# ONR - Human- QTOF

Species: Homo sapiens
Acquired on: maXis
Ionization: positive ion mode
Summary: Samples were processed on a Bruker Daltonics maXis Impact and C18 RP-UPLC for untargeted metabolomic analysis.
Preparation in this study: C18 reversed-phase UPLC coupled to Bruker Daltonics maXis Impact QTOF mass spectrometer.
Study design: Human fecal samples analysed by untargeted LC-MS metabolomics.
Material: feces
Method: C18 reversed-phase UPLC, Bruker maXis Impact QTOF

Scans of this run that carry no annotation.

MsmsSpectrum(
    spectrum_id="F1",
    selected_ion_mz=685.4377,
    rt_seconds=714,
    mzs=np.array([683.5222, 685.4379]),
    intensities=np.array([7, 1000])
)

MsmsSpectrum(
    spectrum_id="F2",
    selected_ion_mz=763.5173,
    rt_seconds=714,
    mzs=np.array([101.0715, 102.0739, 107.9684, 419.2520, 480.3511, 481.3599, 482.3716, 679.5277, 680.5403, 693.5645, 701.5147, 702.5192, 703.5259, 760.4749, 760.5928, 761.4752, 761.5930]),
    intensities=np.array([1000, 65, 100, 91, 55, 58, 36, 261, 124, 42, 175, 105, 39, 40, 80, 72, 129])
)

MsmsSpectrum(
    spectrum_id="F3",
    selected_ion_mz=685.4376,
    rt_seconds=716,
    mzs=np.array([685.4376]),
    intensities=np.array([1000])
)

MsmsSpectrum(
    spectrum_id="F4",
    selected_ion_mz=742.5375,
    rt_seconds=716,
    mzs=np.array([295.1437, 419.2560, 460.2809, 461.2887, 495.2785, 551.3290, 607.3997, 663.4532, 685.4406, 686.4524, 701.5126, 702.5161, 703.5179, 739.3365, 740.4865, 740.7407, 742.5369]),
    intensities=np.array([12, 19, 180, 43, 14, 14, 13, 19, 84, 24, 157, 28, 19, 11, 16, 14, 1000])
)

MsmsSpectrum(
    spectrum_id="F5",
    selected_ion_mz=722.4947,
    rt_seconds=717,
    mzs=np.array([439.2022, 495.2678, 496.2714, 551.3299, 552.3337, 607.3917, 608.3957, 663.4539, 664.4605, 685.4370, 686.4400]),
    intensities=np.array([22, 126, 42, 158, 61, 122, 58, 114, 44, 1000, 288])
)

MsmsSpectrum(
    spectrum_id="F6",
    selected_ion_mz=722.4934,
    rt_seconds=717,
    mzs=np.array([439.2046, 495.2680, 496.2697, 551.3297, 552.3339, 553.3340, 607.3925, 608.3942, 609.3979, 663.4555, 664.4564, 685.4369, 686.4408]),
    intensities=np.array([45, 241, 68, 264, 100, 21, 246, 105, 23, 168, 65, 1000, 274])
)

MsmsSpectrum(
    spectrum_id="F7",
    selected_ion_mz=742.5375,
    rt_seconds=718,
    mzs=np.array([165.0898, 267.1226, 460.2844, 461.2886, 685.4348, 686.4371, 701.5134, 704.5251, 739.5737, 739.6169, 742.5371]),
    intensities=np.array([26, 24, 165, 80, 100, 52, 76, 28, 36, 31, 1000])
)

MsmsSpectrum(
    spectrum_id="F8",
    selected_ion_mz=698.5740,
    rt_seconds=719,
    mzs=np.array([76.0385, 109.1005, 121.1029, 135.1161, 147.1177, 149.1324, 158.0820, 161.1318, 163.1463, 177.1287, 187.1491, 189.1665, 201.1660, 203.1810, 212.1311, 213.1647, 217.1967, 227.1804, 231.1763, 240.1610, 241.1973, 243.2108, 252.1620, 254.1740, 259.2043, 306.2087, 320.2247, 323.2754, 324.2777, 334.2391, 341.2837, 342.2887, 416.3167, 417.3197, 418.3231, 695.5673]),
    intensities=np.array([46, 29, 30, 52, 27, 61, 46, 63, 46, 55, 28, 46, 27, 37, 26, 76, 38, 34, 34, 43, 31, 26, 30, 32, 29, 29, 49, 440, 123, 31, 523, 142, 1000, 286, 55, 55])
)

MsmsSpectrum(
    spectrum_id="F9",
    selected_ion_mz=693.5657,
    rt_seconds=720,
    mzs=np.array([115.0361, 121.1039, 123.1187, 135.1181, 159.1203, 175.1510, 177.1261, 191.1408, 193.1597, 201.1654, 205.1599, 213.1705, 217.1928, 240.1628, 323.2761, 341.2831, 353.2676, 354.2672, 385.2413, 416.3163, 601.5065, 602.5244, 690.4594, 690.5468, 691.4772, 691.5540, 693.5635]),
    intensities=np.array([43, 21, 22, 24, 18, 25, 15, 27, 14, 20, 19, 23, 14, 14, 103, 180, 48, 22, 18, 250, 25, 24, 19, 35, 23, 31, 1000])
)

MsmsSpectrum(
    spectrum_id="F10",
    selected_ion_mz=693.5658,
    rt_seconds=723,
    mzs=np.array([115.0370, 135.1179, 158.0812, 159.1181, 161.1336, 163.1461, 165.0888, 177.1278, 191.1081, 240.1604, 245.1916, 323.2750, 324.2793, 341.2842, 353.2699, 416.3157, 601.5126, 689.9758, 690.5328, 691.3796, 691.4562, 691.5121, 691.5634, 693.5640]),
    intensities=np.array([22, 31, 29, 59, 26, 35, 21, 34, 28, 28, 22, 168, 22, 177, 69, 399, 49, 21, 36, 25, 37, 46, 41, 1000])
)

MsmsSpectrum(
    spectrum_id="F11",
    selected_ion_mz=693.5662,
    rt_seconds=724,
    mzs=np.array([115.0377, 123.1175, 124.0482, 158.0843, 159.1190, 177.1280, 179.1432, 185.1317, 189.1637, 191.1066, 205.1212, 323.2735, 341.2859, 353.2684, 354.2695, 416.3170, 601.5175, 602.5347, 690.5542, 691.3666, 691.4549, 691.5538, 693.5652]),
    intensities=np.array([39, 21, 35, 26, 28, 34, 21, 23, 35, 43, 34, 138, 209, 48, 31, 342, 36, 22, 64, 34, 49, 42, 1000])
)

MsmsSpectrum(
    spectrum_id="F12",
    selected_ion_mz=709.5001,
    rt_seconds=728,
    mzs=np.array([90.9762, 295.1651, 641.5127, 642.5160, 643.5197, 706.5485, 707.1605, 707.4931, 707.5606]),
    intensities=np.array([37, 21, 1000, 447, 135, 48, 45, 43, 53])
)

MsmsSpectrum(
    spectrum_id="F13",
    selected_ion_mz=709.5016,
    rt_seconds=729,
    mzs=np.array([123.0434, 195.0998, 641.5121, 642.5151, 643.5247, 644.5214, 686.7974, 687.1289, 706.5546, 707.4837, 707.5822]),
    intensities=np.array([24, 29, 1000, 437, 115, 27, 28, 22, 45, 44, 35])
)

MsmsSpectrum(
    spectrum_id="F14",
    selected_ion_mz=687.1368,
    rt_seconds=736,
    mzs=np.array([123.0436, 137.0561, 181.0823, 197.0832, 209.0798, 223.0940, 237.1148, 253.1035, 255.1242, 255.2116, 329.1578, 341.1491, 347.2217, 361.2360, 390.2588, 433.3007, 461.3359, 505.3369, 615.4985, 616.5015, 617.5154, 683.5287, 683.5933, 684.3715, 684.5662, 685.3294, 685.4363, 685.5493, 685.6339, 687.1361]),
    intensities=np.array([30, 18, 43, 18, 17, 18, 17, 20, 17, 17, 23, 16, 25, 56, 19, 25, 20, 20, 56, 78, 19, 17, 22, 18, 18, 22, 669, 52, 22, 1000])
)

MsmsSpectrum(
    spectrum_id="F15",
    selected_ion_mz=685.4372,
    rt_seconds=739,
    mzs=np.array([139.0728, 209.0764, 295.1552, 317.1679, 325.2025, 329.1557, 361.2383, 373.2409, 381.1931, 431.2802, 433.3060, 615.4943, 616.4998, 681.5596, 682.5699, 683.4504, 683.5701, 683.6288, 685.4377]),
    intensities=np.array([31, 51, 45, 39, 30, 35, 30, 29, 29, 44, 33, 123, 29, 40, 68, 35, 68, 83, 1000])
)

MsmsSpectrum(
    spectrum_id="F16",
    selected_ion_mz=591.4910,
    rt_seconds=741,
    mzs=np.array([90.9766, 123.0419, 124.0467, 137.0596, 165.0866, 181.0835, 191.0746, 209.0801, 223.0929, 237.1123, 263.1606, 292.3012, 309.3308, 310.3144, 327.3403, 515.4423, 588.5532, 589.3192, 589.4253, 589.5576, 591.4940]),
    intensities=np.array([23, 29, 20, 20, 23, 42, 20, 30, 33, 27, 63, 86, 37, 89, 23, 22, 63, 27, 115, 23, 1000])
)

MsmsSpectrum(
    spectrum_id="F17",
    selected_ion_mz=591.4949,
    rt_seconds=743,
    mzs=np.array([123.0420, 137.0566, 169.0468, 179.0723, 181.0819, 211.0934, 249.1049, 279.1203, 292.3013, 310.3079, 323.1476, 493.3203, 588.4976, 588.5524, 589.3301, 589.4210, 589.5558, 591.4969]),
    intensities=np.array([61, 24, 34, 21, 24, 24, 22, 23, 77, 56, 26, 22, 24, 85, 20, 110, 29, 1000])
)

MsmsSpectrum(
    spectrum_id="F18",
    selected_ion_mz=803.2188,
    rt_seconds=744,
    mzs=np.array([123.0393, 279.1532, 635.5005, 639.5527, 783.8807, 799.5406, 799.6409, 799.8607, 801.5874, 801.6364, 803.2183]),
    intensities=np.array([37, 25, 22, 22, 23, 26, 23, 24, 31, 37, 1000])
)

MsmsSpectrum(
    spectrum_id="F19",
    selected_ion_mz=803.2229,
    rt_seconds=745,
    mzs=np.array([137.0567, 783.5435, 783.8801, 799.8522, 801.2986, 801.5812, 803.2200]),
    intensities=np.array([21, 23, 19, 28, 27, 32, 1000])
)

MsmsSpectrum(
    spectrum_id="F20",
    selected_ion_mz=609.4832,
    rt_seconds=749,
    mzs=np.array([123.0399, 164.9208, 179.1051, 181.0849, 223.0928, 237.1091, 283.2647, 291.1228, 327.2279, 328.2329, 606.4335, 606.5054, 606.6852, 607.4296, 607.4681, 607.5427, 607.9094, 609.4822]),
    intensities=np.array([27, 21, 28, 22, 25, 26, 88, 28, 1000, 156, 20, 22, 27, 24, 22, 24, 31, 577])
)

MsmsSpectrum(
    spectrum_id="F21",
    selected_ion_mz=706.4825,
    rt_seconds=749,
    mzs=np.array([181.0857, 195.0991, 253.1022, 269.1334, 703.5527, 704.4970, 704.5632, 706.4799]),
    intensities=np.array([49, 23, 27, 30, 135, 25, 81, 1000])
)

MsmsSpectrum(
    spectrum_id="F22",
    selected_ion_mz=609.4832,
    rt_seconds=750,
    mzs=np.array([237.1100, 283.2632, 327.2275, 328.2303, 609.4844]),
    intensities=np.array([33, 37, 1000, 193, 476])
)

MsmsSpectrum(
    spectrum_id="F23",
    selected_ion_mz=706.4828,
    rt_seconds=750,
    mzs=np.array([123.0420, 137.0578, 179.0673, 181.0852, 197.0764, 703.4515, 703.5479, 704.4393, 704.5071, 704.5552, 706.4829]),
    intensities=np.array([22, 38, 22, 39, 27, 27, 74, 20, 24, 59, 1000])
)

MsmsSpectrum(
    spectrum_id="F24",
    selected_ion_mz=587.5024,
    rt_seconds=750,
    mzs=np.array([177.0923, 181.0885, 183.0638, 193.0837, 251.0881, 255.1190, 265.1422, 295.1511, 301.2079, 302.2180, 305.2455, 327.2306, 328.2320, 341.1580, 584.4756, 585.2576, 585.4772, 587.5012]),
    intensities=np.array([29, 48, 38, 32, 33, 41, 37, 37, 40, 45, 88, 51, 56, 30, 100, 33, 104, 1000])
)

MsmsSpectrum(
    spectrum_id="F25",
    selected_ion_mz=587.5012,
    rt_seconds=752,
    mzs=np.array([173.0817, 193.0859, 195.0992, 197.0754, 223.0979, 281.1320, 301.2167, 305.2467, 313.1732, 327.2298, 328.2266, 584.4733, 585.4789, 585.5483, 587.5002]),
    intensities=np.array([32, 55, 33, 57, 38, 36, 70, 78, 34, 68, 31, 74, 68, 33, 1000])
)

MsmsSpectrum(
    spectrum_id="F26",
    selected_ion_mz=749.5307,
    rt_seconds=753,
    mzs=np.array([329.2446, 419.2526, 420.2608, 610.4841, 683.4990, 703.5248, 704.5290, 705.5333, 706.5289, 747.6065]),
    intensities=np.array([30, 87, 36, 27, 69, 1000, 492, 133, 31, 24])
)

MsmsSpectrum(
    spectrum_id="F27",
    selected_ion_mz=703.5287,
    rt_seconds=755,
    mzs=np.array([323.1539, 361.2442, 419.2576, 420.2574, 421.3125, 422.3135, 634.5779, 700.2115, 700.4530, 700.5308, 701.4329, 701.5694, 703.5253]),
    intensities=np.array([51, 73, 422, 97, 88, 67, 70, 47, 69, 40, 61, 164, 1000])
)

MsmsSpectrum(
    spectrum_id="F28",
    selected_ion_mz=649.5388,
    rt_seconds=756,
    mzs=np.array([123.0409, 187.0335, 255.1157, 327.2274, 328.2378, 583.4659, 587.4999, 609.4751, 610.4884, 646.5073, 647.4369, 647.4783, 649.5406]),
    intensities=np.array([54, 23, 26, 78, 21, 40, 23, 45, 38, 46, 94, 57, 1000])
)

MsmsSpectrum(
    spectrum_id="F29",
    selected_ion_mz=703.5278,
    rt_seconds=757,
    mzs=np.array([123.0405, 165.0919, 212.1011, 237.1103, 329.2459, 359.0427, 361.2342, 419.2529, 420.2564, 421.3065, 621.4159, 700.6130, 701.4308, 701.5591, 703.5327]),
    intensities=np.array([52, 36, 51, 39, 115, 35, 53, 494, 46, 80, 38, 39, 44, 122, 1000])
)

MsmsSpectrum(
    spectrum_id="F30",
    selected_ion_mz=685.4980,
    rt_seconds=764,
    mzs=np.array([90.9777, 123.0422, 193.0831, 197.0790, 223.0913, 309.1648, 367.1717, 369.1872, 617.5126, 618.5161, 619.5142, 620.5144, 682.5674, 683.4283, 683.5631, 683.6316]),
    intensities=np.array([24, 36, 21, 36, 21, 20, 21, 28, 1000, 405, 87, 21, 109, 45, 52, 25])
)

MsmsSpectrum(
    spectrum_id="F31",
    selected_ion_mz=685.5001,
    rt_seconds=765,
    mzs=np.array([90.9769, 179.1005, 197.0828, 203.1100, 209.0759, 217.1062, 234.1195, 235.1295, 269.1335, 301.2070, 325.1553, 351.2108, 403.2450, 461.3385, 617.5114, 618.5172, 619.5150, 681.5737, 682.5706, 683.4242, 683.5628]),
    intensities=np.array([51, 22, 46, 23, 27, 24, 23, 33, 29, 29, 25, 23, 27, 29, 1000, 375, 125, 28, 140, 77, 66])
)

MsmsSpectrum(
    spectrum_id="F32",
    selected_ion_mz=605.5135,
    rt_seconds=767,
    mzs=np.array([123.0415, 209.0793, 263.1603, 327.2210, 602.4830, 602.5453, 603.4074, 603.4540, 603.5312, 605.5125]),
    intensities=np.array([37, 40, 50, 25, 33, 23, 33, 90, 52, 1000])
)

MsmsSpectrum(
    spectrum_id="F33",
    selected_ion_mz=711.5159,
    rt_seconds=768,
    mzs=np.array([209.0782, 327.2254, 431.2793, 643.5270, 644.5317, 645.5316, 694.5831, 707.5813, 708.5083, 708.5743, 709.4603, 709.5792]),
    intensities=np.array([24, 23, 30, 1000, 399, 102, 25, 24, 26, 90, 29, 31])
)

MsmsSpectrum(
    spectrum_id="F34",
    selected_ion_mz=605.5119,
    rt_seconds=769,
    mzs=np.array([95.0848, 169.1557, 195.0609, 217.1081, 263.1626, 279.1191, 319.1845, 325.1726, 327.2276, 423.2408, 602.4114, 603.4531, 603.5338, 605.5145]),
    intensities=np.array([36, 29, 39, 36, 52, 32, 31, 31, 33, 29, 49, 151, 96, 1000])
)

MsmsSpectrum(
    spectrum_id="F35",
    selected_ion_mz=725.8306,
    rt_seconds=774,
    mzs=np.array([123.0424, 165.0865, 181.0878, 235.0997, 309.1340, 383.1719, 643.5268, 685.4371, 686.4377, 722.4783, 723.3924, 723.9760, 724.2409, 725.8285]),
    intensities=np.array([44, 37, 57, 45, 31, 40, 45, 206, 94, 41, 64, 35, 33, 1000])
)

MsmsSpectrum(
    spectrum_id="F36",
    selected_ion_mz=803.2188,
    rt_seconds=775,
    mzs=np.array([137.0564, 800.7805, 801.2921, 801.5732, 803.2183]),
    intensities=np.array([32, 24, 28, 24, 1000])
)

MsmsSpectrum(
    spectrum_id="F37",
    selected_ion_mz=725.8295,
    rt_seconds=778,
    mzs=np.array([123.0413, 223.0931, 329.1548, 643.5335, 685.4412, 686.4377, 722.6085, 723.4501, 723.5264, 723.6197, 724.2386, 725.8304]),
    intensities=np.array([22, 22, 26, 83, 168, 73, 26, 25, 35, 26, 57, 1000])
)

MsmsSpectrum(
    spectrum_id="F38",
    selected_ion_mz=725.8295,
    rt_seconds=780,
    mzs=np.array([123.0402, 137.1004, 211.0918, 295.1478, 643.5284, 644.5257, 685.4332, 686.4354, 687.4363, 723.3855, 723.4388, 723.9985, 725.8305]),
    intensities=np.array([40, 25, 29, 31, 119, 44, 196, 90, 27, 33, 28, 43, 1000])
)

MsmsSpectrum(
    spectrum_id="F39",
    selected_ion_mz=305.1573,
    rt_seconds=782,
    mzs=np.array([91.0552, 161.0947, 167.9923, 303.1407, 305.1583]),
    intensities=np.array([53, 47, 44, 203, 1000])
)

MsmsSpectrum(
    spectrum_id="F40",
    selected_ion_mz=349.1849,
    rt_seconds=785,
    mzs=np.array([80.9470, 123.0422, 193.0812, 235.0916, 291.1574, 293.1382, 347.1693, 349.1850]),
    intensities=np.array([62, 56, 48, 54, 42, 55, 151, 1000])
)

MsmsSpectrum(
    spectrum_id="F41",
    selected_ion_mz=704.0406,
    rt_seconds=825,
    mzs=np.array([602.0196, 644.0118, 645.0126, 646.0239]),
    intensities=np.array([50, 1000, 122, 48])
)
